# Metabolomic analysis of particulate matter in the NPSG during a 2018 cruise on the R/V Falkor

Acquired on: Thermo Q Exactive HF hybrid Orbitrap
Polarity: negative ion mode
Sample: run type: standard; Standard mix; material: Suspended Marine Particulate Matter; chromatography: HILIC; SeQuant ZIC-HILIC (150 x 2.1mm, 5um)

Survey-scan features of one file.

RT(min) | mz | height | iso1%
15.15 | 227.326 | 1.6e5 | -
15.15 | 134.984 | 9.7e4 | -
15.16 | 95.979 | 1.7e5 | -
15.16 | 100.039 | 1.7e5 | -
15.16 | 116.024 | 1.5e5 | -
15.16 | 96.008 | 1.5e5 | -
15.16 | 191.057 | 1.2e5 | -
15.16 | 310.897 | 1.2e5 | -
15.16 | 110.043 | 1.1e5 | -
15.16 | 101.034 | 8.6e4 | -
15.18 | 166.054 | 1.2e5 | -
15.19 | 121.051 | 5.5e5 | -
15.19 | 150.066 | 4.0e5 | -
15.19 | 107.043 | 3.4e5 | -
15.19 | 107.024 | 3.2e5 | -
15.19 | 116.927 | 3.0e5 | -
15.19 | 149.046 | 2.6e5 | -
15.19 | 177.077 | 2.5e5 | -
15.19 | 60.957 | 2.1e5 | -
15.19 | 144.056 | 1.8e5 | -
15.19 | 134.071 | 1.8e5 | -
15.19 | 108.056 | 1.6e5 | -
15.19 | 560.876 | 1.5e5 | -
15.19 | 113.034 | 1.3e5 | -
15.19 | 156.056 | 9.5e4 | -
15.19 | 174.066 | 9.2e4 | -
15.19 | 164.082 | 9.0e4 | -
15.21 | 82.040 | 3.9e5 | -
15.21 | 175.062 | 3.6e5 | -
15.21 | 61.007 | 2.1e5 | -
15.21 | 152.046 | 1.8e5 | -
15.21 | 127.039 | 8.5e4 | -
15.22 | 82.029 | 4.8e5 | -
15.22 | 124.051 | 2.7e5 | -
15.22 | 125.035 | 2.4e5 | -
15.22 | 133.040 | 1.5e5 | -
15.22 | 94.003 | 1.4e5 | -
15.22 | 94.029 | 9.7e4 | -
15.24 | 202.073 | 1.5e5 | -
15.24 | 201.077 | 1.5e5 | -
15.24 | 346.872 | 1.1e5 | -
15.25 | 135.944 | 3.3e5 | -
15.27 | 61.004 | 1.4e5 | -
15.28 | 311.897 | 9.9e4 | -
15.30 | 78.918 | 1.0e5 | -
15.33 | 256.947 | 9.6e4 | -
15.36 | 98.966 | 8.2e4 | -
15.37 | 61.009 | 1.7e5 | -
15.37 | 99.044 | 1.3e5 | -
15.37 | 76.997 | 8.3e4 | -
15.39 | 311.398 | 1.1e5 | -
15.42 | 227.324 | 1.6e5 | -
15.42 | 60.975 | 1.3e5 | -
15.42 | 96.976 | 1.2e5 | -
15.42 | 207.953 | 7.7e4 | -
15.45 | 174.940 | 1.5e5 | -
15.46 | 113.034 | 1.3e5 | -
15.48 | 117.018 | 2.5e5 | -
15.48 | 136.978 | 1.5e5 | -
15.49 | 114.935 | 3.6e5 | -
15.49 | 102.027 | 9.6e4 | -
15.49 | 127.039 | 8.9e4 | -
15.51 | 61.017 | 4.6e5 | -
15.51 | 150.030 | 1.5e5 | -
15.51 | 227.327 | 1.3e5 | -
15.51 | 83.993 | 1.1e5 | -
15.51 | 129.091 | 9.9e4 | -
15.51 | 215.074 | 9.4e4 | -
15.52 | 95.024 | 3.6e5 | -
15.52 | 69.008 | 1.6e5 | -
15.52 | 61.009 | 1.6e5 | -
15.52 | 112.039 | 1.5e5 | -
15.52 | 107.037 | 1.3e5 | -
15.52 | 205.072 | 1.2e5 | -
15.54 | 227.321 | 1.4e5 | -
15.54 | 99.044 | 1.2e5 | -
15.54 | 138.030 | 1.2e5 | -
15.54 | 160.062 | 1.0e5 | -
15.54 | 117.003 | 9.0e4 | -
15.54 | 156.942 | 7.9e4 | -
15.55 | 150.066 | 4.6e5 | -
15.55 | 124.050 | 3.6e5 | -
15.55 | 149.046 | 3.5e5 | -
15.55 | 190.073 | 3.0e5 | -
15.55 | 164.082 | 1.8e5 | -
15.55 | 157.997 | 1.5e5 | -
15.55 | 146.054 | 1.2e5 | -
15.57 | 134.985 | 1.1e5 | -
15.58 | 85.028 | 1.0e5 | -
15.60 | 123.055 | 5.4e5 | -
15.60 | 175.062 | 5.4e5 | -
15.60 | 159.067 | 5.2e5 | -
15.60 | 107.024 | 5.1e5 | -
15.60 | 186.078 | 4.7e5 | -
15.60 | 147.067 | 4.6e5 | -
15.60 | 189.078 | 4.4e5 | -
15.60 | 121.040 | 4.2e5 | -
15.60 | 162.066 | 4.1e5 | -
15.60 | 144.056 | 3.9e5 | -
15.60 | 90.009 | 3.7e5 | -
15.60 | 187.062 | 3.3e5 | -
15.60 | 198.078 | 3.2e5 | -
15.60 | 216.089 | 3.2e5 | -
15.60 | 119.024 | 3.2e5 | -
15.60 | 161.046 | 3.1e5 | -
15.60 | 146.035 | 3.1e5 | -
15.60 | 146.071 | 3.1e5 | -
15.60 | 202.073 | 3.0e5 | -
15.60 | 173.046 | 3.0e5 | -
15.60 | 89.013 | 2.7e5 | -
15.60 | 177.077 | 2.7e5 | -
15.60 | 133.040 | 2.7e5 | -
15.60 | 160.051 | 2.7e5 | -
15.60 | 164.046 | 2.7e5 | -
15.60 | 116.024 | 2.6e5 | -
15.60 | 201.077 | 2.6e5 | -
15.60 | 174.066 | 2.5e5 | -
15.60 | 137.035 | 2.4e5 | -
15.60 | 183.067 | 2.4e5 | -
15.60 | 173.082 | 2.3e5 | -
15.60 | 228.089 | 2.3e5 | -
15.60 | 203.093 | 2.3e5 | -
15.60 | 210.078 | 2.1e5 | -
15.60 | 158.046 | 2.1e5 | -
15.60 | 191.057 | 2.1e5 | -
15.60 | 161.082 | 2.0e5 | -
15.60 | 225.089 | 2.0e5 | -
15.60 | 96.055 | 1.9e5 | -
15.60 | 184.062 | 1.9e5 | -
15.60 | 119.060 | 1.9e5 | -
15.60 | 200.094 | 1.9e5 | -
15.60 | 213.089 | 1.8e5 | -
15.60 | 156.056 | 1.7e5 | -
15.60 | 123.019 | 1.7e5 | -
15.60 | 139.050 | 1.7e5 | -
15.60 | 166.061 | 1.6e5 | -
15.60 | 135.055 | 1.5e5 | -
15.60 | 191.093 | 1.5e5 | -
15.60 | 158.072 | 1.2e5 | -
15.60 | 193.072 | 1.2e5 | -
15.60 | 158.035 | 1.1e5 | -
15.60 | 213.073 | 1.1e5 | -
15.60 | 162.078 | 1.0e5 | -
15.60 | 110.024 | 8.7e4 | -
15.63 | 111.055 | 3.5e5 | -
15.63 | 93.008 | 3.2e5 | -
15.63 | 60.957 | 2.9e5 | -
15.63 | 152.046 | 1.8e5 | -
15.63 | 61.010 | 1.7e5 | -
15.63 | 96.008 | 1.5e5 | -
15.63 | 140.045 | 1.2e5 | -
15.63 | 94.963 | 1.2e5 | -
15.64 | 135.982 | 2.6e5 | -
15.64 | 227.323 | 1.8e5 | -
15.67 | 60.974 | 1.9e5 | -
15.69 | 111.019 | 1.9e5 | -
15.69 | 78.918 | 9.6e4 | -
15.72 | 80.916 | 1.4e5 | -
15.72 | 89.023 | 1.0e5 | -
15.73 | 61.002 | 2.8e5 | -
15.73 | 60.957 | 2.1e5 | -
15.73 | 193.973 | 1.7e5 | -
15.75 | 560.876 | 1.3e5 | -
15.77 | 139.050 | 7.0e4 | -
15.78 | 208.949 | 1.5e5 | -
15.78 | 203.093 | 7.6e4 | -
15.81 | 311.897 | 1.5e5 | -
15.83 | 92.959 | 8.0e4 | -
15.83 | 158.046 | 7.4e4 | -
15.84 | 192.972 | 5.2e5 | -
15.84 | 61.998 | 1.6e5 | -
15.84 | 61.008 | 1.5e5 | -
15.84 | 76.997 | 9.6e4 | -
15.86 | 60.870 | 5.3e5 | -
15.87 | 157.015 | 1.1e5 | -
15.87 | 61.037 | 9.9e4 | -
15.87 | 249.970 | 8.3e4 | -
15.87 | 158.007 | 7.9e4 | -
15.90 | 60.967 | 5.4e5 | -
15.90 | 133.051 | 3.5e5 | -
15.90 | 227.321 | 1.6e5 | -
15.90 | 134.071 | 1.6e5 | -
15.90 | 190.073 | 1.5e5 | -
15.90 | 110.043 | 1.3e5 | -
15.90 | 256.947 | 1.2e5 | -
15.90 | 160.062 | 1.0e5 | -
15.90 | 96.976 | 1.0e5 | -
15.90 | 173.977 | 6.9e4 | -
15.92 | 127.039 | 8.9e4 | -
15.93 | 215.092 | 7.0e4 | -
15.95 | 157.000 | 1.3e5 | -
15.96 | 102.027 | 9.9e4 | -
15.98 | 89.023 | 1.1e5 | -
15.99 | 66.009 | 5.0e5 | -
15.99 | 175.062 | 4.3e5 | -
15.99 | 108.019 | 3.7e5 | -
15.99 | 147.067 | 2.9e5 | -
15.99 | 99.019 | 2.4e5 | -
15.99 | 164.046 | 2.0e5 | -
15.99 | 96.008 | 1.2e5 | -
